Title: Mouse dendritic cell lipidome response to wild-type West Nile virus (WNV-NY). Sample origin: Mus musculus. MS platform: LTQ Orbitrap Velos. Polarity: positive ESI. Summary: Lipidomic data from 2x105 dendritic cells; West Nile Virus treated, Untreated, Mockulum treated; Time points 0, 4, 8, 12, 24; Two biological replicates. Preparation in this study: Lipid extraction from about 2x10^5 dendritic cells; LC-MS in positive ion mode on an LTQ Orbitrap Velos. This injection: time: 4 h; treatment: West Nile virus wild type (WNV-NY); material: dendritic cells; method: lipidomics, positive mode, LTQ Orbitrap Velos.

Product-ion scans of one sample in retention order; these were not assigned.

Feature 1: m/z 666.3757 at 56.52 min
215.1454 30
223.0546 31
271.2088 69
279.1175 88
335.1805 110
433.1594 53
453.1275 68
509.1908 358
565.2543 160
621.3172 999

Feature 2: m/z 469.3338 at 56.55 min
171.0457 22
329.1738 806
396.4105 22
397.4675 43
413.1815 149
433.4865 23
451.4403 999
452.5210 56

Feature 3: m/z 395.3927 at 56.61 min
95.0424 138
97.0950 93
109.0903 140
111.0559 90
123.0810 95
137.0699 67
151.1137 69
179.1715 64
323.3252 102
337.3202 76
341.3327 280
359.3767 433
377.3707 932
395.3980 999

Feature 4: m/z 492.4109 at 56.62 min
283.2173 29
385.4149 24
403.3866 217
419.4104 29
421.3918 480
437.1483 50
439.4398 68
447.3760 141
448.3304 999
457.4783 33
475.4525 321

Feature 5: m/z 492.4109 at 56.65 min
283.2406 30
385.4471 22
403.3833 221
419.4279 24
421.3921 490
437.2823 60
439.4923 60
447.4250 163
448.3524 999
457.4839 34
475.4979 288
476.4500 29

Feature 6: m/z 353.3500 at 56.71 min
95.1281 29
111.1010 45
125.1493 28
241.1997 30
265.2971 31
267.2968 37
281.2915 110
283.2772 104
285.2725 999
297.2951 65
299.3243 255
321.3542 27
335.3539 261
336.1833 36

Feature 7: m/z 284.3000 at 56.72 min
98.1204 48
111.1494 45
116.1108 45
126.1220 39
150.1311 57
158.2018 102
228.0079 49
242.2804 61
248.2899 194
249.2534 551
256.2979 163
266.2080 420
267.2598 999
284.2978 704

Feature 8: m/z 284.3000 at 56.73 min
112.1096 26
128.1547 26
143.0674 31
144.1862 27
153.1863 36
164.2059 28
185.1958 26
199.1260 28
222.9568 50
248.3146 86
249.2805 491
256.2996 117
266.2289 344
267.2625 999

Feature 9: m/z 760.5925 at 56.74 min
183.9994 999
314.2673 49

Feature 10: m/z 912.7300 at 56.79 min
227.2509 186
271.3038 124
289.2401 135
337.2346 174
367.3034 128
440.2257 251
586.5522 173
621.3636 146
795.6334 176
839.6803 132
856.5336 239
894.5597 436
895.2424 131
912.7319 999

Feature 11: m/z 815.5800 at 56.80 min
184.0819 103
194.9528 175
219.0984 999
233.1332 312
524.3113 217
574.1602 75
596.5112 94
597.3795 119
609.3078 93
621.3676 117
630.4731 96
742.5101 249
797.7704 142
798.6232 295

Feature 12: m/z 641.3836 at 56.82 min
194.9990 327
249.2781 51
267.2080 581
283.1259 52
339.9651 177
435.2579 75
551.6327 55
577.6770 67
585.3748 105
605.6130 119
622.6926 114
623.6621 702
624.3711 999
625.4600 43

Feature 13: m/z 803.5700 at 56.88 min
160.8640 29
173.7961 29
203.1456 44
219.1763 999
220.1796 773
221.1831 139
299.9125 31
345.9565 37
402.1167 36
436.4206 31
457.8872 42
609.8768 39
627.2983 31
694.7073 33

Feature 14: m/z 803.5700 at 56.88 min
203.1535 73
204.1504 53
219.1412 999
220.1226 772
221.1138 224
561.3674 46
616.8198 24
617.9479 36
674.4554 25
729.7019 75
730.4741 121
784.8524 38
785.8844 172
786.5388 452

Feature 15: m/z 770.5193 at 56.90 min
184.0754 136
205.1609 44
219.1766 103
334.1799 705
552.3492 708
770.5186 999

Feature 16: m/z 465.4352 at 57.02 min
111.1059 38
125.1175 30
267.2155 30
281.2561 31
283.2519 39
297.2639 50
357.3763 60
375.3866 681
376.0428 33
391.4490 44
393.3817 999
394.0048 46
411.4100 103
447.4601 103

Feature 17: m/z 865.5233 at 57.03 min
181.0279 50
283.1127 20
313.1232 125
369.1866 135
391.2286 127
487.1336 27
523.3243 75
543.1969 437
579.3876 999
599.2598 756
655.3226 369

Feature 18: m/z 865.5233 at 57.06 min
579.4464 999
580.2370 30
599.2728 116
655.3754 214
809.4796 276

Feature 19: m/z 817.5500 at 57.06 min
116.9695 77
163.1139 117
179.1087 216
184.0751 607
185.0797 66
195.0387 131
219.1765 999
220.1799 68
233.1903 80
284.8405 58
297.7758 61
447.3503 67
579.3921 71
662.1953 63

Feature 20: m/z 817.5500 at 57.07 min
219.1160 999
220.1284 382
233.2090 174
234.2305 165
526.2955 124
576.2429 358
632.3705 360
688.4756 588
743.9890 283
744.6932 443
772.6619 211
782.6461 192
799.6746 163
800.5728 499

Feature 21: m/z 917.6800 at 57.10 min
437.4491 201
469.3802 999
470.3568 651
471.3359 190
683.4813 257
741.6261 158
776.2059 203
817.9584 214
829.3832 222
861.7155 335
881.7437 216
885.5190 238
899.6896 539
900.5660 635

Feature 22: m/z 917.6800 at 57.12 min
309.3717 180
311.2239 131
469.4550 219
470.2929 999
471.3348 450
749.6791 159
777.8025 195
805.5558 129
832.4387 131
861.5468 265
881.7030 157
882.7986 189
899.6309 732
900.3771 325

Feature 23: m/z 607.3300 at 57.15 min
271.1893 75
272.2081 107
273.2078 79
279.1219 148
280.1136 170
281.0897 86
335.2108 156
336.2060 265
337.1976 235
494.2590 114
495.2520 184
550.3250 181
551.3478 999
589.5978 74

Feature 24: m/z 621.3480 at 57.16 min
215.1455 244
223.0543 307
225.0699 526
229.1013 344
239.0858 434
271.2087 462
279.1175 482
281.1335 140
335.1807 319
337.1960 319
415.1844 999
433.1588 410
453.1277 361
509.1907 968

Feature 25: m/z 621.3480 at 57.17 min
215.1023 36
225.0291 101
229.0767 46
239.0546 78
241.1198 65
271.1955 116
279.0878 53
335.1648 142
337.2163 76
415.1905 601
433.1770 103
453.2366 35
509.2189 394
565.2816 999

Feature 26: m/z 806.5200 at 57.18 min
125.0014 5
152.0085 61
184.0755 243
219.1768 45
241.1593 39
370.1782 213
588.3478 156
806.5170 999

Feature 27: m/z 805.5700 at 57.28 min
152.0083 287
184.0753 36
219.1766 217
241.1591 205
370.1778 999
588.3472 688

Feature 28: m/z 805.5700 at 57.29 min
219.0937 76
220.0992 93
221.0975 55
241.0984 61
370.1206 459
370.8192 21
588.3531 999
787.8744 32
788.5542 49

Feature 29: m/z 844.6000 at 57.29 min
163.1135 102
184.0755 175
219.1765 999
223.1351 215
279.1984 81
352.1535 140
408.2174 254
458.1962 158
514.2599 253
570.3224 306
620.3045 226
676.3661 319
732.4282 347
788.4915 120

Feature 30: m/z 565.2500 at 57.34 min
215.1454 24
223.0544 25
271.2085 37
279.1161 30
281.2985 433
282.2823 996
299.3091 895
309.3297 403
310.3138 999
327.3405 881
509.1911 61
547.5698 31
565.2457 110

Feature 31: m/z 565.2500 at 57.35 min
271.1827 80
279.0406 43
281.2998 859
282.2565 196
299.2971 272
309.3341 999
310.2813 209
327.3202 352
335.1363 104
453.1356 55
492.5024 42
493.4942 51
509.2219 684
547.6194 387

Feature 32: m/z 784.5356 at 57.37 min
184.0779 125
244.1991 87
260.2453 128
261.1701 79
346.2124 134
347.2666 390
348.1260 98
437.4059 236
564.7071 161
565.4664 999
566.4734 464
728.5930 122
766.7035 162
767.5619 110

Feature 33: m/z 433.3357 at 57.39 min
85.1028 386
99.0797 155
127.0518 471
141.0780 567
148.9054 405
275.0448 999
289.1060 927
293.1136 295
307.1620 270
320.7512 77
377.2314 274
397.3354 86
415.3912 652
433.3397 331

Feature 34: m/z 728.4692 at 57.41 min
184.0772 150
339.3197 170
365.3576 195
390.2860 999
399.2507 85
437.4065 194
464.3434 164
511.3737 103
587.5433 195
665.6434 108
672.4443 232
693.7048 810
710.6417 787
711.5176 914

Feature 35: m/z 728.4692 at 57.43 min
184.0905 95
390.4152 625
437.7090 118
497.3999 103
553.6561 124
567.5809 99
609.8783 84
651.4819 133
665.7078 127
669.5146 85
672.3140 148
693.6926 369
710.4833 630
711.6050 999

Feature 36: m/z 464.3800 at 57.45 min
282.3035 296
306.3046 33
364.3878 75
390.4364 41
392.4272 107
404.4633 66
407.4164 36
408.4097 187
418.4137 49
419.4323 87
435.3401 33
436.5294 139
446.4841 999
447.4080 373

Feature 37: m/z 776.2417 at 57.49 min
281.0275 274
297.0146 76
341.0725 78
355.1495 210
371.1196 377
390.3138 102
429.1750 333
445.1534 267
502.4175 76
503.1537 646
519.2567 149
740.4310 193
741.2463 999
758.8129 99

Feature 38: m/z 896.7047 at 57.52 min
311.2833 172
421.6512 209
603.4277 162
619.4822 163
636.8038 160
652.3885 187
676.7020 191
678.4911 999
777.6906 160
837.4800 290
840.6312 668
861.9065 236
878.6945 641
879.6907 466

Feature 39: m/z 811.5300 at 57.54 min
184.0385 999
371.2169 87
372.2300 116
513.6697 57
551.7750 72
552.6964 62
589.2137 79
591.4564 333
592.4617 162
718.4475 62
752.4832 63
776.8698 74
793.7344 413
794.5870 175

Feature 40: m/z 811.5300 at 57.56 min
184.0415 999
185.0094 192
373.2274 130
537.7437 124
590.3521 129
591.5225 182
592.4750 156
617.8422 69
715.0784 117
739.5803 94
776.0663 69
776.7761 142
793.6388 435
794.5698 476

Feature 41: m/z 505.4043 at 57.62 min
433.4791 248
434.4047 51
477.5715 52
486.5600 74
487.5473 999
488.4043 525

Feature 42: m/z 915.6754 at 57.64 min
369.2666 33
433.1462 39
469.3322 999
470.2686 54
545.4410 99
709.5190 77
721.4089 120
785.6147 31
795.7261 30
803.6797 40
805.9226 39
853.9393 33
897.5343 36
898.7722 79

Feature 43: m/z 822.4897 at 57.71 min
105.1189 5
184.0752 137
219.1759 14
222.0933 6
311.2961 10
370.1841 9
386.1392 16
386.1797 27
548.2824 6
586.3288 11
604.3376 80
737.4149 7
766.4407 14
822.4958 999

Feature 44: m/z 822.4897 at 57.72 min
184.0524 92
386.1311 132
549.5559 92
586.4648 123
604.3435 999
605.3994 93
668.3447 46
681.7345 238
737.4908 87
765.6146 49
766.5831 188
803.9575 46
804.7622 108
805.7048 73

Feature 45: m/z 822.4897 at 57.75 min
184.1051 80
386.1902 202
523.5090 70
549.4918 64
551.6918 64
586.4290 66
603.3799 79
604.3779 999
605.2677 116
681.6746 203
736.6880 57
765.5021 60
766.4990 228
804.5449 106

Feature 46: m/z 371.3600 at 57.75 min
116.9692 136
118.9848 21
159.0165 28
161.0324 22
192.8996 20
195.0381 999
268.9525 76
311.0000 96
329.0105 125
353.0476 45

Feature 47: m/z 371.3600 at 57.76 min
129.0292 81
147.1395 92
195.0022 211
203.1039 41
241.1081 92
259.1629 302
268.8031 42
295.0544 140
299.3483 125
311.0640 107
329.0291 999
329.9722 62
353.2761 538
355.1012 516

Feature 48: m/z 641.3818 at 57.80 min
194.9519 999
241.2035 47
267.1803 386
339.9711 106
434.3273 44
435.2358 51
471.2772 48
494.5181 59
569.2797 45
585.3615 73
605.5631 42
622.8079 118
623.6530 523
624.4578 717

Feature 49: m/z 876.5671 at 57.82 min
309.2853 313
405.4114 272
461.5253 227
577.5735 999
603.5945 494
605.6324 337
627.2455 218
658.4407 443
670.6832 262
771.5374 831
820.6527 531
831.6617 632
858.5248 701
859.7280 822

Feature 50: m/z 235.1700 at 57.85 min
109.0989 47
123.0436 30
137.1687 46
151.0760 28
179.0656 999
179.7956 24
189.2019 23
193.0501 765
199.1301 23
207.0778 28
217.1460 238
218.1656 23

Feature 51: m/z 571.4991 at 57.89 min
109.1016 39
154.8338 36
163.9719 38
263.8340 38
272.9589 76
316.8374 34
332.2161 36
403.1065 195
458.1814 94
458.4149 36
459.1718 999
490.0650 45
515.2383 176
569.4423 46

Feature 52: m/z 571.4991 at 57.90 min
290.3056 52
292.2919 42
431.1927 65
459.1989 108
499.4008 61
514.3699 67
515.2714 999
516.3454 24
553.5477 265
554.5969 106
555.4702 43
562.9527 31

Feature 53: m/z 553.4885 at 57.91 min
409.4215 97
463.4734 121
481.4441 999
482.1284 47
535.5041 398

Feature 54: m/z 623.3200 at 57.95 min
147.1182 13
148.1214 7
225.0700 7
244.9992 7
295.1124 8
296.1159 11
377.0977 13
378.0974 11
415.1837 8
416.1879 20
433.1586 76
434.1615 126
435.1649 56
623.3202 999

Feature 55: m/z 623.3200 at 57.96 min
267.2373 33
322.0112 32
361.1045 155
415.2015 34
416.3920 86
417.1674 999
417.8260 31
433.1634 92
434.1706 130
510.2212 63
511.2267 85
566.3013 123
567.2903 255
606.1362 100

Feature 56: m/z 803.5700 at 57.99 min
120.9318 41
127.8914 39
168.1896 31
181.1123 37
193.2448 35
198.0328 38
219.1765 999
220.1799 753
221.1824 152
327.3350 30
496.0541 34
563.2572 34
589.9951 40
779.6650 40

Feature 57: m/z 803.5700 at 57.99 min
203.1413 85
204.1086 50
219.1573 999
220.1427 803
221.1493 191
561.3336 50
562.3586 36
729.6780 40
730.4773 114
784.8947 35
785.8671 216
786.5697 383

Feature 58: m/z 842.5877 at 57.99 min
124.9147 53
137.0693 53
143.9760 47
152.9003 58
184.0752 999
217.9628 65
265.0915 57
268.8591 52
499.4308 58
584.2955 56
598.9741 53
721.2908 66
824.3381 112

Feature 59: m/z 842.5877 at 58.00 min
184.1353 101
369.1726 60
524.4717 58
622.4053 100
657.6908 38
662.4772 119
731.3669 80
785.6379 36
787.5228 999
806.7200 58
807.7325 130
823.5323 49
824.5586 385
825.5458 213

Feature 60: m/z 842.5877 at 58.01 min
184.0480 116
369.2642 46
503.3767 36
524.4381 54
602.2208 40
622.4739 69
662.5812 164
731.4481 72
787.3572 999
806.7621 73
807.6744 159
824.0027 70
824.6293 327
825.4374 203

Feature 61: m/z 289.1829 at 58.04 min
149.0896 238
151.1136 243
191.1156 202
193.1813 269
201.1884 123
205.1989 182
215.2046 150
219.1699 449
229.1943 270
233.0629 536
253.1527 354
254.2988 211
271.2347 999
272.3060 128

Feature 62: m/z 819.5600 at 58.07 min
163.1132 65
164.1171 31
179.1087 106
180.1118 38
184.0754 830
185.0788 52
219.1766 999
220.1801 812
221.1836 192
242.7590 28
262.3045 27
270.1375 23
573.0065 25
631.2154 26

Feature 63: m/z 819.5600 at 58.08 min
203.1156 66
219.0943 999
220.1173 730
221.0894 166
577.3883 118
578.3074 72
633.3453 110
634.3217 145
689.2090 185
690.3671 350
744.8096 83
745.6589 310
746.4664 792
801.7449 62

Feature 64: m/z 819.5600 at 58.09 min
179.0352 61
203.0861 66
219.1263 999
220.1301 728
221.1026 191
577.2191 84
578.2438 81
633.3536 103
634.3086 106
689.3557 182
690.3583 426
744.3953 91
745.5363 314
746.4526 839

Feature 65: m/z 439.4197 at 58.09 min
95.0866 69
97.1022 32
109.1024 62
123.1180 24
183.1761 42
233.1560 26
327.0813 515
337.3496 27
338.3536 113
339.3565 90
366.3488 40
367.3513 40
383.1447 999
383.2590 36

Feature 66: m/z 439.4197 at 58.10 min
233.2594 21
327.1430 50
365.4187 58
366.3959 245
367.3719 233
383.1862 999
384.2139 111
403.4341 25
420.4840 53
421.4391 297

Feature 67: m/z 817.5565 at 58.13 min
179.0718 54
203.1089 68
219.1579 999
520.2294 29
576.1356 77
632.3226 106
688.3044 241
744.3204 600

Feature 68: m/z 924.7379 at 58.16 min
283.1930 269
340.3746 257
423.1464 214
488.3322 300
595.4891 222
638.7725 225
655.4665 305
664.5905 226
682.5282 215
706.7327 485
707.7629 257
742.7311 440
906.8275 999
908.0583 331

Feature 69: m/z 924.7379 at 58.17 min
599.3953 258
650.6212 219
655.3947 986
656.4074 371
706.3969 533
728.9349 258
754.3297 213
777.9001 181
794.4204 169
865.4625 202
868.7031 270
889.7260 789
906.8967 999
907.7925 663

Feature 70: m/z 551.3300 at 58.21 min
268.2664 38
281.2981 31
282.2825 68
285.2932 42
296.2977 52
299.3091 75
310.3139 39
313.2897 29
313.3246 64
327.3406 39
383.1447 151
439.2078 999
495.2713 520
551.3331 63

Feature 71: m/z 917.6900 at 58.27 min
470.5537 999
471.4138 548
631.4895 486
710.5924 333
711.4729 301
802.7524 214
806.0024 186
812.5872 356
845.9218 245
852.6729 204
861.5554 532
873.8727 378
899.5891 680
900.6293 289

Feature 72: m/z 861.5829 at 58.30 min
97.0660 74
107.0504 52
135.0819 65
163.1136 117
184.0753 56
191.1455 47
205.1610 215
219.1768 999
314.3094 21
334.1797 78
552.3492 145
770.5192 51

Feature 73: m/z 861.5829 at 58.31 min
219.1184 86
524.3066 28
552.3640 557
574.3238 31
580.2903 34
620.2850 233
676.2737 204
770.4882 999
788.6075 32
797.6299 28
798.5107 110
826.5806 50
843.9033 33
844.5629 81

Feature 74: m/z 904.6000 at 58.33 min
487.3635 999
488.8118 198
623.4308 166
686.3990 234
689.8613 157
710.8318 148
742.6110 227
746.6329 165
754.5409 155
792.4799 194
845.4849 158
848.7001 154
886.5427 648
887.6489 574

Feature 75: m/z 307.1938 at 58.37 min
71.0941 76
85.1031 159
99.1117 67
141.1016 200
148.9847 999
167.0345 266
251.0133 142
289.1551 280

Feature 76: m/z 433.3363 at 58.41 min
99.0794 176
127.0818 519
141.0810 620
149.0574 270
275.0454 999
289.0739 876
293.1136 286
307.1277 241
320.9280 136
322.9521 69
349.3737 70
377.1319 285
415.4015 553
416.4426 58

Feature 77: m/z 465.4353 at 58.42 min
111.0989 26
125.1149 23
239.2198 24
253.2129 23
267.3199 25
295.2976 22
297.2832 30
309.2907 22
357.4071 60
375.3872 377
393.3849 999
411.3825 126
429.4730 22
447.4458 245

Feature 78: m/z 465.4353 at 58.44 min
111.0735 26
125.0634 24
267.1750 23
281.2649 23
283.1802 24
295.2385 24
297.2566 28
309.2540 24
357.3647 60
375.3578 382
393.3501 999
393.9885 32
411.3444 121
447.4160 249

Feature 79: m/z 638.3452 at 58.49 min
526.2729 33
581.2262 151
582.2569 999
583.3307 51
620.7681 97
621.3749 526

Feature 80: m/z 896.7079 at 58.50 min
283.3381 999
480.5262 338
542.4739 344
615.2812 501
678.6410 527
679.2622 329
714.2684 350
811.5654 422
840.7131 783
850.5149 323
852.9602 327
861.6573 339
878.6996 930
879.9500 519

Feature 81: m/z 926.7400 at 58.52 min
269.1995 172
369.2658 436
697.5371 387
708.5569 372
783.3850 311
811.3164 522
814.6371 206
828.5979 226
839.5292 337
843.0294 174
870.5583 359
871.5763 999
908.8085 696
909.7019 379

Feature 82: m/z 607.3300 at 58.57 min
272.1884 102
273.2395 79
279.1088 148
280.0976 168
281.0878 69
297.0810 67
335.1780 150
336.1670 257
337.1669 201
494.2014 124
495.2336 191
550.3712 187
551.3380 999
589.5871 89

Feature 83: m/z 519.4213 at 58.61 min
253.2482 36
254.3085 39
281.2674 106
393.4574 43
435.5351 33
445.5238 51
463.3122 71
473.5100 75
477.3628 34
483.3767 71
487.6636 42
500.7634 83
501.5577 999
502.5174 111

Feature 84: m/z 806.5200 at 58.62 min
125.0012 13
152.0082 62
184.0753 554
219.1765 42
241.1590 41
370.1776 210
588.3470 157
806.5158 999

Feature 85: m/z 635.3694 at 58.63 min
149.0378 10
161.0978 15
187.0538 9
225.0699 113
243.1172 89
253.1017 107
281.1334 25
299.1801 19
309.1646 16
337.1963 62
365.2276 14
429.1999 182
579.3060 17
635.3696 999

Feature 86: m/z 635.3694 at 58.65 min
161.1002 47
187.0464 34
225.0612 184
243.1208 120
253.0965 222
281.1183 48
309.2071 44
337.2453 162
365.2419 39
429.2545 999
430.2712 38
579.3548 222
616.6155 31
617.5729 65

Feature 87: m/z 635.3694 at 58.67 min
161.0493 56
186.9844 34
225.0093 167
243.0986 114
253.0739 216
281.1151 40
299.1261 26
309.1595 34
337.1836 170
365.2979 45
429.1949 999
579.3223 235
616.6018 29
617.6312 44

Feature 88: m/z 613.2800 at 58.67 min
95.0866 205
97.1022 92
109.1023 197
123.1181 128
137.1337 77
168.1398 52
221.2290 68
239.2396 423
340.0084 445
358.0731 53
500.2482 463
501.2518 999
556.3121 183
557.3150 834

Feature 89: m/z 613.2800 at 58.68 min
239.1945 424
311.2855 38
327.3210 24
339.9704 264
357.1210 21
358.0824 21
500.2927 93
501.3040 65
555.3400 109
556.3651 999
557.3203 862
594.5845 42
595.5778 190
596.2722 956

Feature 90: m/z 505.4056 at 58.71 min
233.1722 48
239.2754 109
282.0255 42
283.2417 104
305.3075 47
417.7229 66
419.3109 55
433.4200 83
459.4567 92
469.5366 52
477.7024 81
487.5134 999
488.3948 280
496.3893 42

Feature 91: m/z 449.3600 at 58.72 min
85.1123 255
86.1201 153
99.1151 196
100.1217 129
141.0965 708
142.1288 488
143.1296 131
149.0508 80
289.2048 363
290.1850 906
291.1677 999
308.1957 193
309.2154 243
430.5089 96
